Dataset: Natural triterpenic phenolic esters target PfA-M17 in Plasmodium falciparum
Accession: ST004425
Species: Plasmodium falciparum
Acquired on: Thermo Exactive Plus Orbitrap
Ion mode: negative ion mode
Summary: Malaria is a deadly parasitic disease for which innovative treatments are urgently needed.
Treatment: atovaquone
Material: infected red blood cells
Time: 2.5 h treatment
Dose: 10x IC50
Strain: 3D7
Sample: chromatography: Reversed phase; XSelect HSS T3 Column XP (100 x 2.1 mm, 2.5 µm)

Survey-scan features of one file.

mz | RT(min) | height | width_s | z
174.972 | 14.01 | 7.0e5 | 5 | -
288.986 | 14.01 | 5.4e5 | 6 | -
270.975 | 14.02 | 1.6e6 | 5 | 1
115.040 | 14.02 | 7.6e5 | 10 | -
348.972 | 14.02 | 5.6e5 | 7 | -
320.977 | 14.02 | 4.4e5 | 5 | -
344.279 | 14.04 | 1.2e6 | 18 | 1
111.081 | 14.05 | 4.0e6 | 3 | -
302.232 | 14.05 | 3.9e6 | 7 | 1
203.055 | 14.06 | 6.9e5 | 6 | -
210.149 | 14.06 | 6.1e5 | 17 | -
158.118 | 14.08 | 3.9e6 | 11 | 1
218.139 | 14.08 | 3.5e6 | 37 | -
174.973 | 14.08 | 5.6e5 | 4 | -
345.238 | 14.08 | 5.6e5 | 17 | 1
174.939 | 14.08 | 5.5e5 | 3 | -
174.952 | 14.09 | 3.3e6 | 6 | -
141.055 | 14.09 | 1.9e6 | 7 | 1
246.170 | 14.09 | 9.4e5 | 60 | -
403.830 | 14.09 | 7.8e5 | 38 | -
202.107 | 14.09 | 7.7e5 | 10 | -
174.959 | 14.10 | 2.3e6 | 11 | -
347.170 | 14.10 | 1.2e6 | 6 | 1
350.930 | 14.10 | 5.2e5 | 7 | -
174.941 | 14.10 | 4.7e5 | 9 | -
406.243 | 14.11 | 6.3e5 | 9 | 1
290.196 | 14.11 | 6.2e5 | 11 | 1
344.243 | 14.11 | 4.7e5 | 14 | -
219.142 | 14.11 | 4.6e5 | 31 | -
176.935 | 14.12 | 4.5e5 | 6 | -
131.071 | 14.13 | 3.8e6 | 5 | -
240.159 | 14.13 | 1.0e6 | 8 | 1
200.128 | 14.13 | 8.4e5 | 15 | -
724.828 | 14.13 | 5.1e5 | 14 | -
129.092 | 14.13 | 3.9e5 | 8 | -
260.149 | 14.14 | 1.5e6 | 41 | 1
230.175 | 14.14 | 1.4e6 | 40 | 1
227.175 | 14.14 | 6.0e5 | 13 | -
154.965 | 14.14 | 4.2e5 | 5 | -
174.971 | 14.14 | 4.0e5 | 4 | -
315.227 | 14.14 | 3.8e5 | 19 | -
205.034 | 14.15 | 1.6e6 | 6 | 1
341.243 | 14.15 | 7.2e5 | 25 | -
328.248 | 14.15 | 6.6e5 | 10 | 1
244.191 | 14.15 | 5.9e5 | 49 | -
156.066 | 14.15 | 3.9e5 | 7 | -
342.227 | 14.15 | 3.9e5 | 20 | -
131.071 | 14.16 | 4.0e6 | 7 | 1
548.864 | 14.16 | 1.3e6 | 25 | -
196.938 | 14.18 | 2.5e6 | 19 | -
372.901 | 14.18 | 2.1e6 | 43 | -
166.974 | 14.18 | 1.8e6 | 5 | -
228.196 | 14.18 | 1.8e6 | 52 | -
474.032 | 14.18 | 1.1e6 | 5 | -
264.941 | 14.18 | 4.6e5 | 5 | -
141.016 | 14.19 | 2.5e6 | 85 | -
189.076 | 14.19 | 7.2e5 | 19 | -
342.938 | 14.19 | 6.3e5 | 5 | -
200.985 | 14.19 | 5.3e5 | 6 | -
256.959 | 14.20 | 7.0e5 | 21 | -
268.191 | 14.22 | 1.5e6 | 11 | 1
165.018 | 14.23 | 4.0e5 | 5 | -
276.987 | 14.24 | 3.3e6 | 3 | 1
232.118 | 14.25 | 5.3e5 | 66 | -
200.165 | 14.25 | 5.2e5 | 59 | -
272.222 | 14.26 | 1.1e6 | 10 | 1
161.081 | 14.27 | 3.3e6 | 8 | 1
145.014 | 14.27 | 4.9e5 | 5 | -
235.118 | 14.27 | 4.8e5 | 61 | -
452.950 | 14.27 | 3.9e5 | 6 | -
601.984 | 14.28 | 1.1e6 | 5 | 1
332.207 | 14.28 | 5.5e5 | 52 | 1
219.086 | 14.28 | 4.1e5 | 34 | -
304.175 | 14.29 | 2.7e6 | 11 | 1
163.039 | 14.29 | 4.2e5 | 7 | -
245.138 | 14.29 | 4.1e5 | 17 | -
142.087 | 14.29 | 3.8e5 | 38 | -
143.071 | 14.30 | 2.0e6 | 9 | -
261.133 | 14.31 | 6.1e5 | 50 | -
203.092 | 14.33 | 6.1e5 | 18 | 1
303.082 | 14.33 | 5.1e5 | 6 | -
276.197 | 14.34 | 4.5e5 | 47 | -
146.090 | 14.35 | 4.1e6 | 8 | 1
143.034 | 14.35 | 3.7e6 | 2 | -
319.175 | 14.35 | 4.3e5 | 7 | 1
157.086 | 14.36 | 3.5e6 | 7 | 1
378.248 | 14.36 | 7.4e5 | 9 | 1
291.180 | 14.36 | 4.2e5 | 7 | 1
212.128 | 14.38 | 6.8e5 | 24 | -
182.988 | 14.41 | 3.2e6 | 5 | -
217.088 | 14.41 | 6.8e5 | 7 | 1
237.073 | 14.41 | 4.1e5 | 8 | -
329.159 | 14.42 | 6.0e5 | 7 | 1
400.232 | 14.42 | 5.1e5 | 7 | 1
388.233 | 14.43 | 2.1e6 | 7 | 1
384.238 | 14.43 | 9.6e5 | 7 | 1
314.196 | 14.43 | 6.2e5 | 7 | -
331.175 | 14.43 | 5.7e5 | 7 | 1
339.066 | 14.44 | 8.3e5 | 7 | -
511.409 | 14.45 | 1.0e6 | 9 | 1
155.067 | 14.45 | 9.2e5 | 7 | 1
155.073 | 14.45 | 9.1e5 | 3 | -
175.096 | 14.47 | 3.5e6 | 5 | -
163.039 | 14.47 | 6.6e5 | 6 | 1
251.175 | 14.47 | 4.4e5 | 7 | 1
211.097 | 14.48 | 6.2e5 | 7 | -
158.081 | 14.49 | 9.4e5 | 6 | 1
174.953 | 14.50 | 1.3e6 | 4 | -
174.960 | 14.50 | 7.8e5 | 11 | -
303.082 | 14.50 | 4.7e5 | 5 | -
391.308 | 14.51 | 3.1e6 | 11 | 1
112.985 | 14.51 | 6.1e5 | 24 | -
228.159 | 14.52 | 2.8e6 | 24 | -
305.044 | 14.52 | 1.4e6 | 6 | 1
329.280 | 14.52 | 1.0e6 | 31 | 1
270.128 | 14.52 | 8.2e5 | 15 | 1
243.008 | 14.52 | 6.7e5 | 22 | -
355.331 | 14.53 | 2.6e6 | 10 | 1
443.384 | 14.53 | 1.0e6 | 10 | 1
292.175 | 14.54 | 1.3e6 | 18 | -
320.206 | 14.55 | 5.5e5 | 19 | 1
155.073 | 14.55 | 5.2e5 | 6 | -
233.102 | 14.56 | 2.5e6 | 68 | -
174.953 | 14.56 | 1.2e6 | 4 | -
174.959 | 14.56 | 9.7e5 | 13 | -
298.201 | 14.56 | 6.4e5 | 11 | 1
268.131 | 14.57 | 2.4e6 | 18 | 1
196.975 | 14.57 | 6.4e5 | 5 | -
289.164 | 14.58 | 2.0e6 | 77 | 1
300.180 | 14.58 | 7.2e5 | 17 | 1
256.227 | 14.58 | 6.5e5 | 10 | 1
316.248 | 14.60 | 4.2e5 | 10 | -
154.087 | 14.60 | 4.0e5 | 23 | -
284.149 | 14.60 | 3.8e5 | 8 | -
280.131 | 14.61 | 1.1e6 | 20 | 1
169.047 | 14.61 | 1.1e6 | 51 | -
129.055 | 14.62 | 2.9e6 | 6 | 1
127.076 | 14.62 | 1.9e6 | 29 | 1
228.123 | 14.62 | 4.1e5 | 12 | -
208.133 | 14.63 | 2.8e6 | 9 | 1
258.206 | 14.63 | 6.4e5 | 14 | 1
219.086 | 14.63 | 4.6e5 | 29 | -
289.212 | 14.63 | 3.8e5 | 68 | -
217.071 | 14.64 | 2.0e6 | 2 | -
401.337 | 14.64 | 1.0e6 | 36 | -
422.086 | 14.64 | 1.0e6 | 5 | 1
302.160 | 14.66 | 5.2e5 | 12 | -
205.071 | 14.66 | 3.8e5 | 6 | -
216.123 | 14.67 | 3.8e5 | 22 | -
244.154 | 14.68 | 1.9e6 | 22 | -
303.082 | 14.69 | 4.6e5 | 5 | -
282.128 | 14.69 | 3.9e5 | 16 | 1
159.102 | 14.72 | 2.2e6 | 9 | -
354.191 | 14.72 | 4.6e5 | 6 | 1
187.060 | 14.74 | 8.8e5 | 6 | -
350.196 | 14.74 | 6.2e5 | 6 | 1
284.222 | 14.76 | 1.0e6 | 11 | -
275.149 | 14.76 | 4.8e5 | 69 | 1
299.233 | 14.77 | 8.6e5 | 24 | -
242.139 | 14.77 | 6.7e5 | 20 | 1
343.259 | 14.77 | 3.8e5 | 65 | -
170.118 | 14.78 | 1.3e6 | 52 | -
335.210 | 14.78 | 7.1e5 | 15 | 1
355.259 | 14.79 | 3.5e6 | 9 | 1
359.254 | 14.81 | 1.9e6 | 22 | 1
156.946 | 14.82 | 3.3e6 | 11 | -
230.139 | 14.82 | 1.2e6 | 6 | 1
198.113 | 14.82 | 1.0e6 | 32 | 1
300.217 | 14.82 | 5.1e5 | 20 | 1
187.097 | 14.83 | 3.0e6 | 9 | 1
344.223 | 14.83 | 4.6e5 | 6 | 1
143.071 | 14.84 | 2.8e6 | 9 | 1
282.206 | 14.85 | 4.2e6 | 8 | 1
305.044 | 14.85 | 3.3e6 | 5 | 1
143.107 | 14.85 | 6.2e5 | 8 | -
392.264 | 14.86 | 2.3e6 | 7 | -
203.109 | 14.86 | 1.2e6 | 8 | 1
343.097 | 14.86 | 9.3e5 | 6 | 1
333.190 | 14.86 | 9.0e5 | 7 | 1
459.342 | 14.86 | 7.7e5 | 6 | 1
221.119 | 14.86 | 6.5e5 | 7 | -
358.222 | 14.86 | 6.0e5 | 9 | -
404.264 | 14.86 | 5.5e5 | 7 | 1
225.160 | 14.86 | 4.8e5 | 10 | -
317.215 | 14.86 | 4.4e5 | 13 | -
195.078 | 14.86 | 4.1e5 | 7 | -
327.197 | 14.88 | 7.0e5 | 5 | 1
173.081 | 14.89 | 3.0e6 | 6 | -
241.105 | 14.89 | 1.1e6 | 7 | -
393.267 | 14.89 | 4.8e5 | 7 | -
357.047 | 14.89 | 4.2e5 | 7 | -
315.180 | 14.90 | 1.7e6 | 5 | 1
224.128 | 14.90 | 4.8e5 | 11 | -
384.238 | 14.91 | 1.9e6 | 6 | 1
159.046 | 14.91 | 5.2e5 | 7 | -
316.211 | 14.92 | 2.5e6 | 14 | -
242.211 | 14.92 | 1.1e6 | 12 | 1
317.195 | 14.92 | 6.8e5 | 7 | 1
265.139 | 14.92 | 4.3e5 | 17 | -
186.076 | 14.92 | 4.3e5 | 6 | -
